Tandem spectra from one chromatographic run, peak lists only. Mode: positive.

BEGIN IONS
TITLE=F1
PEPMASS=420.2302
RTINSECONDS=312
130.0659 19
131.0684 5
164.0687 4
166.0876 29
178.0870 6
180.1004 11
235.1218 3
280.1186 6
295.1453 100
296.1461 20
END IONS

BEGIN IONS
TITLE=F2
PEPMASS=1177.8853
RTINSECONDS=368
339.2689 6
357.2792 100
358.2826 26
359.2857 3
375.2894 18
376.2927 5
785.5922 13
786.5963 7
END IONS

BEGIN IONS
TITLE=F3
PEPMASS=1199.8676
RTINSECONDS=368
413.2666 39
414.2699 11
415.2822 100
416.2858 25
417.2892 4
433.2925 13
434.2971 3
807.5738 16
808.5772 8
END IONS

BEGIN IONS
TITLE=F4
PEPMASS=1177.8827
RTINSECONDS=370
339.2699 5
355.2620 16
357.2801 100
358.2787 23
373.2742 18
374.2810 5
375.2908 20
376.2923 5
413.2699 3
447.2366 5
765.5820 3
END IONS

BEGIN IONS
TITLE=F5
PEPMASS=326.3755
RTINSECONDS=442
184.2059 4
186.2204 21
326.3784 100
END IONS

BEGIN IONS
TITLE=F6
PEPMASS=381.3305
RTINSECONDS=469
111.0383 13
127.0316 9
129.0473 19
131.0293 7
145.0446 8
347.2871 8
363.3211 17
365.3054 4
381.3308 100
END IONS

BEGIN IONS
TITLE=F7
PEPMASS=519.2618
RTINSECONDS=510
149.0437 4
184.8904 4
281.0500 5
307.1116 6
363.1729 10
364.1790 6
516.3980 5
517.3693 6
519.2594 100
END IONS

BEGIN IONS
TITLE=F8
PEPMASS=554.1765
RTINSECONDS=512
73.0478 8
199.1352 26
207.0332 14
208.0365 6
223.0646 68
224.0626 28
225.0445 48
226.0511 8
267.0001 25
267.9985 15
281.0520 22
282.0579 8
283.0393 6
285.0104 46
286.0092 10
299.0615 54
300.0630 13
301.0627 9
311.2946 22
355.0703 80
356.0710 33
357.0712 16
359.0280 8
371.1001 12
372.1017 6
550.6305 45
551.6315 100
552.6390 35
END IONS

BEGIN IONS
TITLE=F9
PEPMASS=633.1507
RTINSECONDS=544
147.0644 1
223.0653 5
224.0675 3
225.0601 4
226.0586 1
227.0429 2
266.9954 2
281.0544 1
283.0520 2
283.2634 2
285.0073 2
286.0096 3
287.0124 3
299.0621 4
300.0662 2
301.0596 2
311.2920 2
341.0198 1
355.0737 6
356.0745 4
357.0678 10
358.0689 3
359.0705 1
361.0290 3
373.0996 3
374.1000 2
431.0828 1
633.1506 100
END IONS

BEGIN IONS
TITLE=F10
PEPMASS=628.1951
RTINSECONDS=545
73.0473 7
149.0439 10
207.0335 8
223.0643 58
224.0640 11
225.0442 19
226.0424 5
266.9991 17
281.0523 20
282.0525 5
285.0100 32
286.0088 9
287.0095 5
297.0832 7
299.0628 42
300.0638 9
301.0588 4
341.0203 13
355.0697 100
356.0714 37
357.0667 19
358.0704 6
359.0282 23
360.0306 5
371.1013 16
372.1023 8
373.0865 6
429.0880 9
END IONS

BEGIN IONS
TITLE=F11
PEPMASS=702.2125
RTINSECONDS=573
73.0465 8
149.0443 7
223.0639 49
225.0452 15
266.9992 10
281.0533 14
282.0479 7
285.0116 29
286.0094 7
297.0853 7
299.0604 39
300.0658 10
301.0620 7
341.0199 25
342.0196 7
343.0197 7
355.0712 100
356.0727 37
357.0681 26
358.0678 7
359.0305 36
360.0297 17
361.0264 10
371.1007 31
372.1016 10
429.0900 30
430.0877 11
445.1176 11
END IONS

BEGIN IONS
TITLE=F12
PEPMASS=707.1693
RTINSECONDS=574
223.0641 6
224.0631 3
225.0600 2
227.0380 2
266.9987 3
267.9974 2
268.9957 2
281.0524 3
283.0470 2
285.0092 2
286.0087 2
287.0070 1
299.0648 3
300.0694 1
301.0620 1
343.0207 1
355.0690 6
356.0699 5
357.0685 7
358.0694 3
359.0350 1
359.0620 1
361.0273 3
362.0306 1
372.1033 2
430.0888 1
431.0902 2
707.1690 100
END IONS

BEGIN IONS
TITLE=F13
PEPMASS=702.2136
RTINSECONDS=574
73.0467 8
149.0449 5
223.0644 35
224.0639 8
225.0439 17
226.0440 4
267.0032 11
281.0523 19
282.0530 6
285.0090 21
286.0119 5
297.0838 7
299.0624 32
300.0669 8
301.0584 5
341.0188 25
342.0165 5
355.0696 100
356.0705 29
357.0665 16
359.0298 32
360.0298 15
361.0251 7
371.1014 24
372.1031 7
429.0905 19
430.0904 10
431.0879 7
END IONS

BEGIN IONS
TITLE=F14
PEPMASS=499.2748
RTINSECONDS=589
162.9064 6
284.8086 4
497.3784 6
499.2744 100
END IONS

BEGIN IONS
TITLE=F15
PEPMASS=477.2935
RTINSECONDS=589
80.9503 8
91.0549 5
121.0143 6
147.1152 18
253.0434 100
254.0465 16
271.0498 9
309.1044 64
310.1118 8
365.1642 32
366.1666 5
462.2637 5
END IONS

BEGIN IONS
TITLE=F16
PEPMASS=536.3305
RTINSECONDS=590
80.9486 7
147.1160 4
207.0399 4
253.0435 51
254.0488 4
281.2954 15
282.2797 100
283.2805 16
299.3034 19
309.1044 44
310.1122 8
318.7917 8
327.1165 4
361.7961 4
363.1719 4
363.7909 7
365.1713 65
366.1698 15
367.1753 4
381.7993 7
421.2329 7
422.2350 6
426.8069 4
477.2918 7
497.2837 4
499.2733 32
500.2740 7
533.3593 5
END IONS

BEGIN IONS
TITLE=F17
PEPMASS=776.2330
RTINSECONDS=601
149.0446 8
167.0562 7
223.0640 30
224.0665 8
225.0438 10
266.9969 7
281.0493 26
282.0548 8
285.0097 23
286.0123 7
297.0845 12
299.0617 51
300.0627 7
301.0616 6
341.0186 25
355.0708 100
356.0718 33
357.0660 23
359.0297 34
360.0285 10
361.0247 8
371.1011 35
372.1026 21
373.0941 10
429.0867 22
430.0924 8
431.0863 7
445.1190 11
END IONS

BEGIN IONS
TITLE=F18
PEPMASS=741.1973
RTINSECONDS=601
73.0469 9
147.0658 19
149.0461 37
150.0444 10
167.0540 24
207.0338 10
221.0851 20
225.0432 25
239.0953 29
281.0521 61
282.0541 15
283.0489 9
285.0136 11
299.0630 100
300.0630 29
301.0599 18
341.0190 24
342.0187 8
343.0089 8
344.9804 17
355.0681 27
359.0273 55
360.0300 18
415.0368 39
416.0378 20
417.0344 8
429.0875 19
503.1047 11
END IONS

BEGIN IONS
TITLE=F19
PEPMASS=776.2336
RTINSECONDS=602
73.0488 5
149.0446 8
207.0334 5
223.0638 30
224.0634 9
225.0556 7
239.0965 5
267.0008 11
281.0522 17
285.0099 25
297.0797 8
299.0620 44
300.0596 6
341.0219 16
355.0701 100
356.0699 33
357.0654 18
358.0636 4
359.0285 29
360.0265 7
361.0279 7
371.1043 35
372.1043 17
373.0902 6
429.0897 24
430.0989 5
431.0787 5
445.1240 9
END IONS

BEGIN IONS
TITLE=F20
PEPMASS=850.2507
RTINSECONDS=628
147.0652 7
149.0439 7
223.0640 30
225.0439 10
266.9984 7
281.0515 17
282.0511 5
285.0100 17
297.0834 12
299.0626 30
300.0644 7
301.0630 7
341.0175 17
355.0701 100
356.0700 39
357.0668 26
359.0287 28
360.0308 8
361.0263 7
371.1008 48
372.1015 13
373.0929 10
415.0339 6
429.0894 35
430.0884 11
431.0884 8
445.1222 12
446.1199 5
END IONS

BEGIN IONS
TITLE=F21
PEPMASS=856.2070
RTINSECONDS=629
223.0650 4
224.0630 5
225.0558 4
285.0103 5
299.0630 10
300.0647 7
301.0578 6
341.0189 5
343.0155 5
355.0708 25
356.0706 22
357.0685 26
358.0685 10
359.0277 6
359.0639 3
360.0269 9
361.0276 4
362.0250 5
371.0967 11
372.0993 5
373.0971 12
374.0888 5
429.0850 5
430.0913 7
431.0891 6
432.0856 4
447.1212 4
856.2081 100
END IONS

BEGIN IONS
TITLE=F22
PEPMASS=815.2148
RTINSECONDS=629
73.0464 7
147.0665 11
149.0433 17
167.0560 14
221.0835 22
225.0426 27
226.0440 7
239.0941 35
240.0948 9
267.0004 9
281.0493 31
282.0523 8
285.0102 25
286.0104 9
299.0595 44
300.0673 21
326.9608 8
341.0117 8
355.0708 100
356.0708 31
357.0720 13
358.0630 7
359.0303 26
360.0252 7
415.0328 12
416.0367 7
417.0264 7
418.9933 8
END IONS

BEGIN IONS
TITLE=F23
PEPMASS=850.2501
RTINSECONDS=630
73.0486 8
147.0654 5
149.0469 8
223.0639 25
224.0656 5
225.0416 5
266.9988 9
281.0516 14
285.0112 14
286.0101 5
297.0826 7
299.0625 22
300.0612 7
341.0198 11
343.0164 5
355.0701 100
356.0700 35
357.0669 17
358.0697 5
359.0261 21
360.0308 10
361.0242 7
371.1010 35
372.1007 10
373.0958 7
429.0882 17
430.0916 8
445.1179 8
END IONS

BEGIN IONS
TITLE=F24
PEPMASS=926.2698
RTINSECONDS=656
223.0617 15
225.0426 5
239.0965 7
267.0012 5
281.0504 14
285.0111 12
297.0832 10
299.0635 26
341.0189 12
342.0175 6
343.0203 6
355.0694 100
356.0729 31
357.0685 22
359.0286 17
360.0299 9
361.0241 5
371.1017 59
372.1018 23
373.1010 12
415.0358 7
429.0895 36
430.0932 13
431.0851 12
432.0887 5
445.1238 17
446.1232 7
923.0037 5
END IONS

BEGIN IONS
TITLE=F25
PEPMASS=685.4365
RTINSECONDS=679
683.4461 1
685.4362 100
END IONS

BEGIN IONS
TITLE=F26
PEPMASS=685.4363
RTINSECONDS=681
685.4360 100
END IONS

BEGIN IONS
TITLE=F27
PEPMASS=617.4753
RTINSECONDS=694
393.9728 8
455.9923 5
475.9951 4
477.9901 6
540.0062 18
558.0197 6
559.4625 5
559.5179 100
560.5190 38
561.5176 6
615.5806 8
END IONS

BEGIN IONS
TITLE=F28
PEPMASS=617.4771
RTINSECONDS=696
393.9713 4
415.9745 4
455.9861 5
477.9941 5
540.0064 7
558.0193 3
559.5172 100
560.5201 41
561.5231 8
615.4966 3
615.5826 9
END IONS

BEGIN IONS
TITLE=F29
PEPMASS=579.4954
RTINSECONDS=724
216.9223 7
220.9963 5
431.1570 4
576.4122 5
577.3974 4
579.4962 100
END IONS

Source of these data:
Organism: Acinonyx jubatus
Instrument: maXis
Preparation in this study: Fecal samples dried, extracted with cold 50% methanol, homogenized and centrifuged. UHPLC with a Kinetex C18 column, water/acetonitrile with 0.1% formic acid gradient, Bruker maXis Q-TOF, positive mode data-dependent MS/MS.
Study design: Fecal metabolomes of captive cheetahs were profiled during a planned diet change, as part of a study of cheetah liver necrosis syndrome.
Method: C18 UHPLC, maXis Q-TOF, positive mode
Material: feces
Extract: 50% methanol
Treatment: diet transition phase 2
Title: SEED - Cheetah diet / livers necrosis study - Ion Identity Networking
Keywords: cheetah, liver, diet, food, fecal
